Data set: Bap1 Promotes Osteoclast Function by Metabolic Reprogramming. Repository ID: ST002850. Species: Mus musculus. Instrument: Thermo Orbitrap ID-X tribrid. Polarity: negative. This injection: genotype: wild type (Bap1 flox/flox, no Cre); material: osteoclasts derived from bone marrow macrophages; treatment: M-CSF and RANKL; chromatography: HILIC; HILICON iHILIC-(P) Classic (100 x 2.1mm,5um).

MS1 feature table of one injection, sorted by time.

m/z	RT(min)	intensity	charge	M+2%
328.907	11.90	4.5e3	-	-
620.787	11.90	4.4e3	-	-
359.870	11.90	4.2e3	-	-
204.918	11.90	3.9e3	-	-
131.968	11.90	3.9e3	-	-
82.975	11.90	2.5e3	-	-
288.896	11.93	2.6e4	-	-
272.901	11.93	1.8e4	-	-
448.849	11.93	1.6e4	-	-
472.806	11.93	1.6e4	-	-
424.827	11.93	1.5e4	-	-
538.784	11.93	1.5e4	-	-
206.929	11.93	1.5e4	-	-
472.811	11.93	1.4e4	-	-
266.914	11.93	1.2e4	-	-
514.822	11.93	1.2e4	-	-
538.777	11.93	1.1e4	-	-
371.847	11.93	9.9e3	-	-
578.775	11.93	9.1e3	-	-
180.932	11.93	8.9e3	-	-
269.901	11.93	8.2e3	-	-
100.984	11.93	7.4e3	-	-
514.816	11.93	7.3e3	-	-
660.722	11.93	7.1e3	-	-
530.789	11.93	6.8e3	-	-
302.948	11.93	6.7e3	-	-
368.841	11.93	6.2e3	-	-
434.812	11.93	5.4e3	-	-
554.806	11.93	5.2e3	-	-
391.842	11.93	5.0e3	-	-
198.963	11.93	4.3e3	-	-
554.814	11.93	4.3e3	-	-
340.859	11.93	3.2e3	-	-
370.899	11.93	3.2e3	-	-
375.844	11.93	2.9e3	-	-
222.924	11.93	2.5e3	-	-
342.882	11.96	3.6e4	-	-
166.936	11.96	2.8e4	-	-
448.792	11.96	2.7e4	-	-
408.854	11.96	2.1e4	-	-
196.983	11.96	1.4e4	-	-
554.756	11.96	1.2e4	-	-
464.823	11.96	1.0e4	-	-
554.749	11.96	1.0e4	-	-
187.934	11.96	8.9e3	-	-
200.942	11.96	8.7e3	-	-
488.785	11.96	8.5e3	-	-
530.796	11.96	8.1e3	-	-
440.800	11.96	7.8e3	-	-
300.872	11.96	6.7e3	-	-
203.929	11.96	6.4e3	-	-
368.843	11.96	6.2e3	-	-
260.937	11.96	6.2e3	-	-
264.935	11.96	6.0e3	-	-
328.867	11.96	5.9e3	-	-
570.722	11.96	5.8e3	-	-
262.955	11.96	5.7e3	-	-
464.818	11.96	5.7e3	-	-
532.769	11.96	5.6e3	-	-
344.881	11.96	5.4e3	-	-
74.968	11.96	5.1e3	-	-
450.790	11.96	4.9e3	-	-
253.906	11.96	4.4e3	-	-
218.927	11.96	4.4e3	-	-
142.975	11.96	4.2e3	-	-
269.881	11.96	3.6e3	-	-
182.968	11.96	3.3e3	-	-
294.916	11.96	3.0e3	-	-
84.009	11.96	2.8e3	-	-
306.868	11.96	2.7e3	-	-
168.934	11.96	2.3e3	-	-
382.818	11.99	3.7e4	-	-
448.789	11.99	2.8e4	-	-
304.870	11.99	2.2e4	-	-
100.965	11.99	1.8e4	-	-
424.830	11.99	1.8e4	-	-
244.932	11.99	1.7e4	-	-
464.763	11.99	1.7e4	-	-
236.919	11.99	1.7e4	-	-
278.852	11.99	1.6e4	-	-
318.864	11.99	1.6e4	-	-
398.792	11.99	1.5e4	-	-
358.855	11.99	1.5e4	-	-
200.903	11.99	1.3e4	-	-
282.888	11.99	1.3e4	-	-
140.940	11.99	1.2e4	-	-
156.991	11.99	1.2e4	-	-
163.937	11.99	1.1e4	-	-
344.823	11.99	1.1e4	-	-
274.887	11.99	1.0e4	-	-
288.875	11.99	9.6e3	-	-
139.975	11.99	9.0e3	-	-
488.780	11.99	8.3e3	-	-
242.953	11.99	7.5e3	-	-
570.731	11.99	7.4e3	-	-
440.805	11.99	7.4e3	-	-
384.815	11.99	7.3e3	-	-
196.906	11.99	6.7e3	-	-
290.861	11.99	5.7e3	-	-
548.749	11.99	5.6e3	-	-
285.875	11.99	5.4e3	-	-
480.798	11.99	5.3e3	-	-
210.882	11.99	5.2e3	-	-
546.771	11.99	5.2e3	-	-
222.903	11.99	5.1e3	-	-
320.862	11.99	4.9e3	-	-
450.785	11.99	4.6e3	-	-
480.735	11.99	4.6e3	-	-
586.704	11.99	4.5e3	-	-
466.759	11.99	4.5e3	-	-
594.741	11.99	4.0e3	-	-
198.924	11.99	3.7e3	-	-
410.854	11.99	3.7e3	-	-
262.904	11.99	3.7e3	-	-
182.936	11.99	3.3e3	-	-
426.810	11.99	3.3e3	-	-
402.847	11.99	3.2e3	-	-
344.841	11.99	3.0e3	-	-
318.921	11.99	3.0e3	-	-
456.775	11.99	3.0e3	-	-
374.829	11.99	2.8e3	-	-
356.833	11.99	2.8e3	-	-
296.895	11.99	2.6e3	-	-
238.898	11.99	2.3e3	-	-
196.926	12.02	2.8e4	-	-
238.859	12.02	2.3e4	-	-
358.800	12.02	2.0e4	-	-
144.954	12.02	1.7e4	-	-
320.843	12.02	1.7e4	-	-
464.766	12.02	1.4e4	-	-
292.828	12.02	1.2e4	-	-
160.946	12.02	7.3e3	-	-
360.797	12.02	6.6e3	-	-
258.926	12.02	6.4e3	-	-
72.970	12.02	5.7e3	-	-
182.910	12.02	5.2e3	-	-
156.914	12.02	4.9e3	-	-
336.817	12.02	4.6e3	-	-
466.765	12.02	4.4e3	-	-
179.968	12.02	4.4e3	-	-
400.789	12.02	4.3e3	-	-
480.740	12.02	4.2e3	-	-
280.909	12.02	4.1e3	-	-
97.965	12.02	4.0e3	-	-
374.832	12.02	3.9e3	-	-
322.842	12.02	3.6e3	-	-
97.984	12.02	3.2e3	-	-
564.714	12.02	3.1e3	-	-
480.791	12.02	2.7e3	-	-
220.893	12.02	2.6e3	-	-
154.915	12.05	2.5e4	-	-
173.497	12.05	7.5e3	-	-
242.895	12.05	2.5e3	-	-
586.696	12.05	2.5e3	-	-
240.858	12.05	2.3e3	-	-
214.911	12.05	2.0e3	-	-
358.858	12.08	6.3e3	-	-
344.824	12.08	4.7e3	-	-
442.781	12.08	3.6e3	-	-
400.792	12.08	3.3e3	-	-
220.894	12.08	2.2e3	-	-
123.902	12.11	1.5e4	-	-
160.955	12.11	2.0e3	-	-
234.895	12.14	4.6e3	-	-
250.869	12.17	2.0e3	-	-
212.913	12.20	3.4e4	-	-
112.986	12.23	3.0e4	-	-
123.902	12.23	1.4e4	-	-
94.993	12.26	7.0e3	-	-
78.959	12.26	2.6e3	-	-
96.977	12.30	4.7e3	-	-
123.902	12.33	1.6e4	-	-
91.030	12.33	1.3e4	-	-
130.931	12.33	1.6e3	-	-
172.063	12.36	2.2e3	-	-
93.009	12.39	3.5e4	-	-
112.052	12.39	2.1e4	-	-
214.833	12.39	1.9e3	-	-
94.993	12.43	8.9e3	-	-
141.021	12.43	4.0e3	-	-
112.986	12.46	3.4e4	-	-
93.019	12.46	3.6e3	-	-
91.040	12.55	1.4e4	-	-
115.051	12.55	1.0e4	-	-
96.977	12.55	6.2e3	-	-
89.024	12.59	3.1e4	-	-
340.858	12.59	1.9e3	-	-
112.051	12.62	1.9e4	-	-
78.959	12.62	3.9e3	-	-
174.952	12.62	1.7e3	-	-
270.943	12.62	1.5e3	-	-
93.009	12.65	3.6e4	-	-
130.087	12.65	2.0e4	-	-
91.040	12.65	1.3e4	-	-
155.002	12.65	1.2e4	-	-
212.835	12.65	2.1e3	-	-
133.052	12.65	1.7e3	-	-
144.976	12.68	3.0e4	-	-
121.041	12.68	1.6e4	-	-
94.993	12.68	1.2e4	-	-
205.160	12.68	2.4e3	-	-
378.831	12.68	1.6e3	-	-
130.087	12.75	2.1e4	-	-
91.040	12.75	1.3e4	-	-
115.051	12.75	9.8e3	-	-
432.840	12.75	2.4e3	-	-
340.916	12.75	1.9e3	-	-
438.849	12.75	1.8e3	-	-
112.986	12.78	3.7e4	-	-
89.024	12.78	3.4e4	-	-
83.025	12.78	3.4e4	-	-
98.025	12.78	2.9e4	-	-
112.052	12.78	2.5e4	-	-
99.020	12.78	2.4e4	-	-
87.009	12.78	1.7e4	-	-
97.041	12.78	9.4e3	-	-
228.932	12.78	3.4e3	-	-
269.249	12.78	3.1e3	-	-
151.061	12.78	2.2e3	-	-
298.906	12.78	2.0e3	-	-
324.885	12.78	1.8e3	-	-
149.945	12.78	1.5e3	-	-
128.035	12.81	2.9e4	-	-
121.041	12.81	1.7e4	-	-
91.030	12.81	1.4e4	-	-
116.928	12.81	1.2e4	-	-
280.921	12.81	2.5e3	-	-
410.859	12.81	2.0e3	-	-
592.831	12.81	2.0e3	-	-
135.045	12.84	1.0e4	1	-
124.040	12.84	8.3e3	-	-
89.024	12.88	3.3e4	-	-
116.035	12.88	1.3e4	-	-
111.020	12.91	9.5e3	-	-
123.902	12.97	1.5e4	-	-
94.993	12.97	1.4e4	-	-
91.040	12.97	1.4e4	-	-
96.970	12.97	1.3e4	-	-
94.980	12.97	7.8e3	1	-
130.041	12.97	3.0e3	-	-
115.051	13.01	1.2e4	-	-
126.905	13.01	7.7e3	-	-
416.867	13.01	5.3e3	-	-
91.024	13.01	1.5e3	-	-
154.947	13.07	7.5e3	-	-
114.936	13.07	4.3e3	-	-
82.041	13.10	1.2e4	-	-
95.980	13.10	9.9e3	-	-
86.025	13.10	5.5e3	-	-
96.977	13.10	5.2e3	-	-
144.057	13.10	1.8e3	-	-
98.025	13.14	3.1e4	-	-
74.025	13.14	2.2e4	-	-
75.009	13.14	2.1e4	-	-
87.009	13.14	1.8e4	-	-
101.024	13.14	1.8e4	-	-
121.041	13.14	1.6e4	-	-
116.035	13.14	1.3e4	-	-
93.019	13.14	4.3e3	-	-
216.925	13.17	1.8e4	-	-
96.970	13.17	1.4e4	-	-
88.004	13.17	7.6e3	-	-
82.041	13.20	9.5e3	-	-
147.030	13.20	2.3e3	-	-
238.892	13.20	2.2e3	-	-
133.052	13.20	1.8e3	-	-
257.240	13.20	1.6e3	-	-
96.977	13.23	5.5e3	-	-
112.052	13.26	2.2e4	-	-
130.087	13.26	2.0e4	-	-
91.040	13.26	1.3e4	-	-
96.970	13.26	1.3e4	-	-
92.022	13.26	7.3e3	-	-
78.959	13.30	3.1e3	-	-
121.041	13.33	1.7e4	-	-
93.009	13.36	3.5e4	-	-
94.993	13.36	1.8e4	-	-
147.030	13.36	2.6e3	-	-
174.952	13.36	2.2e3	-	-
128.035	13.39	2.4e4	-	-
109.041	13.43	7.1e3	-	-
130.041	13.43	2.4e3	-	-
394.872	13.43	1.6e3	-	-
83.025	13.46	3.6e4	-	-
105.936	13.46	7.5e3	-	-
82.041	13.49	8.8e3	-	-
94.993	13.52	1.6e4	-	-
173.497	13.52	3.4e3	-	-
101.025	13.55	1.8e4	-	-
91.030	13.55	1.2e4	-	-
172.063	13.55	1.8e3	-	-
112.052	13.59	2.1e4	-	-
114.936	13.59	5.3e3	-	-
78.959	13.59	2.6e3	-	-
130.087	13.62	1.9e4	-	-
111.020	13.62	9.7e3	-	-
196.867	13.62	2.1e3	-	-
155.002	13.72	1.4e4	-	-
116.035	13.72	1.3e4	-	-
97.041	13.72	9.7e3	-	-
113.036	13.72	9.2e3	-	-
96.977	13.72	5.3e3	-	-
114.936	13.72	4.6e3	-	-
78.959	13.72	2.5e3	-	-
98.025	13.75	3.1e4	-	-
112.052	13.75	2.2e4	-	-
144.975	13.75	2.1e4	-	-
121.041	13.75	1.7e4	-	-
91.030	13.75	1.3e4	-	-
141.021	13.75	3.2e3	-	-
592.831	13.75	2.1e3	-	-
116.928	13.78	1.2e4	-	-
82.041	13.78	1.2e4	-	-
94.982	13.78	3.3e3	-	-
91.024	13.78	1.7e3	-	-
112.986	13.81	3.9e4	-	-
93.019	13.81	5.0e3	-	-
78.959	13.81	2.9e3	-	-
109.041	13.84	7.3e3	-	-
101.025	13.88	1.5e4	-	-
91.040	13.88	1.4e4	-	-
194.906	13.91	1.4e4	-	-
97.041	13.91	1.0e4	-	-
141.021	13.91	2.2e3	-	-
494.844	13.91	1.8e3	-	-
101.024	13.95	2.0e4	-	-
96.970	13.95	1.3e4	-	-
116.928	13.95	1.2e4	-	-
78.959	13.95	3.4e3	-	-
151.061	13.95	2.4e3	-	-
83.025	13.98	3.9e4	-	-
570.848	14.01	2.5e3	-	-
94.001	14.01	1.6e3	-	-
155.002	14.04	1.3e4	-	-
135.045	14.04	1.3e4	-	-
155.046	14.04	3.4e3	-	-
548.867	14.04	3.0e3	-	-
196.939	14.07	4.1e4	-	-
89.024	14.07	3.8e4	-	-
112.052	14.07	2.1e4	-	-
144.975	14.07	1.9e4	-	-
91.040	14.07	1.5e4	1	-
126.905	14.07	9.2e3	-	-
96.977	14.07	5.1e3	-	-
78.959	14.07	3.8e3	-	-
174.952	14.07	2.4e3	-	-
114.020	14.11	6.6e3	-	-
144.975	14.14	2.0e4	-	-
327.309	14.14	2.2e3	-	-
146.036	14.14	1.6e3	-	-
112.986	14.17	3.8e4	-	-
134.047	14.17	1.8e4	-	-
116.035	14.17	1.4e4	-	-
91.030	14.17	1.1e4	-	-
82.041	14.17	1.1e4	-	-
116.072	14.17	8.9e3	-	-
374.878	14.17	5.4e3	-	-
256.918	14.17	2.7e3	-	-
116.928	14.20	1.4e4	-	-
133.052	14.20	2.0e3	-	-
526.885	14.20	1.5e3	-	-
130.087	14.24	2.1e4	-	-
82.041	14.24	9.7e3	-	-
683.267	14.24	2.2e3	-	-
109.041	14.27	7.5e3	-	-
91.040	14.30	1.5e4	-	-
130.087	14.34	2.0e4	-	-
121.041	14.34	1.4e4	-	-
90.971	14.34	6.4e3	-	-
93.019	14.34	3.9e3	-	-
202.079	14.34	1.5e3	-	-
113.036	14.37	8.7e3	-	-
121.041	14.40	1.7e4	-	-
116.035	14.40	1.3e4	-	-
300.924	14.40	2.0e3	-	-
91.040	14.43	1.4e4	-	-
116.072	14.43	8.2e3	-	-
173.497	14.43	4.3e3	-	-
156.950	14.43	2.7e3	-	-
172.970	14.43	2.4e3	-	-
134.047	14.47	1.4e4	-	-
116.035	14.50	1.2e4	-	-
97.041	14.50	1.1e4	-	-
109.041	14.50	8.7e3	-	-
196.939	14.53	3.7e4	-	-
126.905	14.53	1.0e4	-	-
116.929	14.57	1.1e4	-	-
114.936	14.57	2.4e3	-	-
116.035	14.60	1.3e4	-	-
78.959	14.60	2.5e3	-	-
101.025	14.63	2.0e4	-	-
115.051	14.66	1.2e4	-	-
113.036	14.70	1.0e4	-	-
130.087	14.73	1.7e4	-	-
82.041	14.73	1.1e4	-	-
124.040	14.73	9.8e3	-	-
116.928	14.73	9.3e3	-	-
111.020	14.73	8.4e3	-	-
86.025	14.76	6.4e3	-	-
147.030	14.76	2.0e3	-	-
